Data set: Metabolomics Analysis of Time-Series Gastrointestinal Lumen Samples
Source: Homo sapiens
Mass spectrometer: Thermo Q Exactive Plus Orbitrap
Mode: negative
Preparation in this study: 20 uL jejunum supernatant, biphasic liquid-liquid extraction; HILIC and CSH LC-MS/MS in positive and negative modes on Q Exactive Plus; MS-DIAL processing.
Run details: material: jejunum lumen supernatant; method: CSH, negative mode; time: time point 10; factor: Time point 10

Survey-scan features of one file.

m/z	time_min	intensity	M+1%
281.2473	1.52	9.5e5	20
173.9558	1.52	3.9e5	-
210.9302	1.52	3.6e5	-
286.9104	1.52	2.6e5	-
484.3624	1.52	2.5e5	-
141.9808	1.52	1.4e5	-
607.3831	1.53	8.6e5	44
208.9331	1.53	8.4e5	-
187.0958	1.53	7.5e5	-
253.2160	1.53	6.2e5	19
116.9267	1.53	1.7e5	-
262.0199	1.53	1.3e5	-
202.9441	1.54	2.9e5	-
212.9260	1.54	2.4e5	-
124.9666	1.54	2.0e5	-
233.9228	1.54	1.6e5	-
353.0864	1.54	1.5e5	-
236.9150	1.54	1.2e5	-
220.0188	1.54	1.2e5	-
200.9482	1.54	1.1e5	-
155.0000	1.55	3.7e5	-
311.1672	1.55	1.7e5	-
487.1801	1.55	1.5e5	-
415.3050	1.55	1.5e5	-
505.3729	1.55	1.1e5	-
409.2034	1.55	6.9e5	24
139.0053	1.55	5.0e5	-
327.2887	1.55	4.2e5	-
679.3888	1.55	4.2e5	36
377.2711	1.55	3.7e5	-
232.9780	1.55	3.6e5	-
715.3656	1.55	3.6e5	-
556.3153	1.55	3.2e5	-
428.3151	1.55	3.2e5	-
511.3018	1.55	3.1e5	-
244.0633	1.55	2.9e5	-
210.0582	1.55	2.3e5	-
157.0853	1.55	2.2e5	-
648.3471	1.55	2.2e5	-
186.1121	1.55	2.1e5	-
582.3394	1.55	1.8e5	-
463.3262	1.55	1.4e5	-
469.2637	1.55	1.3e5	-
140.9815	1.55	1.1e5	-
299.0046	1.55	1.1e5	-
662.3624	1.56	4.5e5	32
506.3227	1.56	4.4e5	39
145.0898	1.56	2.2e5	-
558.3118	1.56	1.5e5	-
215.0084	1.56	1.3e5	-
145.0933	1.56	1.1e5	-
148.1114	1.57	1.3e5	-
212.0136	1.58	9.2e5	-
212.0542	1.58	3.7e5	-
512.2815	1.58	6.9e5	43
659.5051	1.58	6.6e5	54
395.2186	1.58	6.4e5	32
471.2175	1.58	3.9e5	16
848.5782	1.58	2.7e5	42
142.0185	1.58	2.2e5	-
563.3439	1.58	2.1e5	-
325.6083	1.58	1.7e5	-
501.1961	1.59	1.2e6	34
349.2132	1.59	2.2e5	-
218.0050	1.59	1.9e5	-
212.0197	1.60	1.1e6	-
677.4522	1.60	4.8e5	-
491.2372	1.60	3.1e5	-
679.4919	1.61	5.9e5	43
385.1899	1.61	4.1e5	-
393.2401	1.61	2.9e5	-
304.2107	1.61	2.6e5	-
606.3756	1.61	2.3e5	-
212.0990	1.62	2.4e5	-
463.2895	1.63	1.6e5	-
215.0084	1.63	1.5e5	-
261.1332	1.64	8.2e5	-
212.0547	1.64	3.0e5	-
439.2448	1.64	1.7e5	-
199.1689	1.64	1.1e5	-
142.9772	1.65	3.8e5	-
374.8929	1.65	1.2e5	-
234.9193	1.65	2.8e5	-
292.9446	1.65	1.6e5	-
414.8855	1.65	1.1e5	-
435.2731	1.66	1.2e6	-
208.9332	1.66	8.8e5	-
436.2803	1.66	7.3e5	23
411.2291	1.66	4.9e5	30
256.2349	1.66	1.9e5	-
310.9008	1.66	1.6e5	-
373.2575	1.66	1.5e5	-
487.1805	1.66	1.1e5	-
409.2034	1.67	4.2e5	26
361.2579	1.67	4.0e5	-
155.9452	1.67	2.8e5	-
397.2015	1.67	2.5e5	-
186.1121	1.67	2.4e5	-
461.2767	1.67	2.2e5	-
288.9073	1.67	1.5e5	-
236.9699	1.67	1.3e5	-
212.0889	1.68	6.5e5	-
569.3630	1.68	4.4e5	-
417.2216	1.68	3.9e5	21
178.9434	1.68	1.6e5	-
242.9839	1.68	1.4e5	-
210.9302	1.68	4.3e5	-
137.0258	1.68	4.2e5	-
585.4902	1.68	4.1e5	52
212.0956	1.68	2.6e5	-
311.1748	1.68	2.6e5	-
317.2292	1.68	1.8e5	-
353.1949	1.69	1.1e6	7
507.4395	1.69	1.0e6	43
427.1804	1.69	7.2e5	22
321.2034	1.69	5.6e5	16
529.4213	1.69	5.3e5	35
341.2680	1.69	3.8e5	-
299.2211	1.69	3.6e5	-
438.2659	1.69	2.1e5	-
455.2637	1.70	8.0e5	29
489.2755	1.70	7.6e5	34
293.2088	1.70	1.6e5	-
212.0205	1.71	8.8e5	-
184.0419	1.71	3.4e5	-
375.2112	1.71	1.9e5	-
246.9797	1.71	1.6e5	-
319.2242	1.71	1.2e5	-
254.9596	1.71	2.3e5	-
279.2317	1.72	3.6e5	-
283.2629	1.72	2.1e5	-
307.2264	1.73	1.2e6	20
212.9260	1.73	2.1e5	-
292.8902	1.73	1.8e5	-
234.9742	1.74	3.0e5	-
504.3132	1.74	2.3e5	-
331.2658	1.74	6.5e5	-
606.3756	1.74	3.5e5	35
314.9264	1.74	2.3e5	-
233.9229	1.74	1.9e5	-
116.9268	1.74	1.6e5	-
213.1321	1.74	1.5e5	-
156.9416	1.75	3.2e5	-
202.9857	1.75	1.5e5	-
353.0862	1.75	1.5e5	-
220.0189	1.75	1.4e5	-
301.2159	1.76	1.0e6	24
232.9233	1.76	8.7e5	-
286.9105	1.76	3.3e5	-
202.9441	1.76	2.7e5	-
215.0031	1.76	2.3e5	-
439.2449	1.76	1.5e5	-
469.2635	1.76	1.2e5	-
116.0237	1.76	1.2e5	-
262.0196	1.76	1.2e5	-
554.3437	1.76	7.5e5	27
461.2769	1.76	2.5e5	-
494.3233	1.76	2.2e5	-
650.3626	1.76	2.1e5	-
213.0202	1.76	1.7e5	-
544.3148	1.76	1.5e5	-
236.9149	1.76	1.2e5	-
212.0923	1.77	3.8e5	-
368.2452	1.77	3.4e5	-
358.2498	1.78	7.9e5	-
387.2135	1.78	4.1e5	-
361.2583	1.78	3.9e5	-
360.2471	1.78	2.1e5	-
382.2943	1.79	1.0e6	24
369.2394	1.79	7.4e5	-
812.5783	1.79	2.9e5	-
466.2918	1.79	1.9e5	-
463.3262	1.79	1.3e5	-
368.2786	1.79	1.3e5	-
259.2421	1.79	4.3e5	-
371.2185	1.80	1.2e6	34
635.5050	1.80	1.1e6	49
361.1901	1.80	1.1e6	14
488.2818	1.80	8.1e5	-
479.1922	1.80	5.4e5	-
626.5124	1.80	4.4e5	-
304.6895	1.80	3.6e5	-
447.2173	1.80	3.6e5	-
313.2162	1.80	3.4e5	-
135.0342	1.80	3.2e5	-
215.0084	1.80	1.1e5	-
467.2368	1.81	4.8e5	-
325.2131	1.81	3.4e5	-
461.2203	1.81	3.2e5	-
148.1115	1.81	1.3e5	-
481.1877	1.81	1.3e5	-
443.2261	1.81	1.3e5	-
419.2550	1.83	4.8e5	-
126.9996	1.83	3.9e5	-
462.2970	1.83	3.0e5	-
631.4924	1.84	2.4e5	-
551.3416	1.84	3.0e5	-
373.2578	1.85	9.0e5	18
261.1332	1.85	5.2e5	-
283.2627	1.85	2.0e5	-
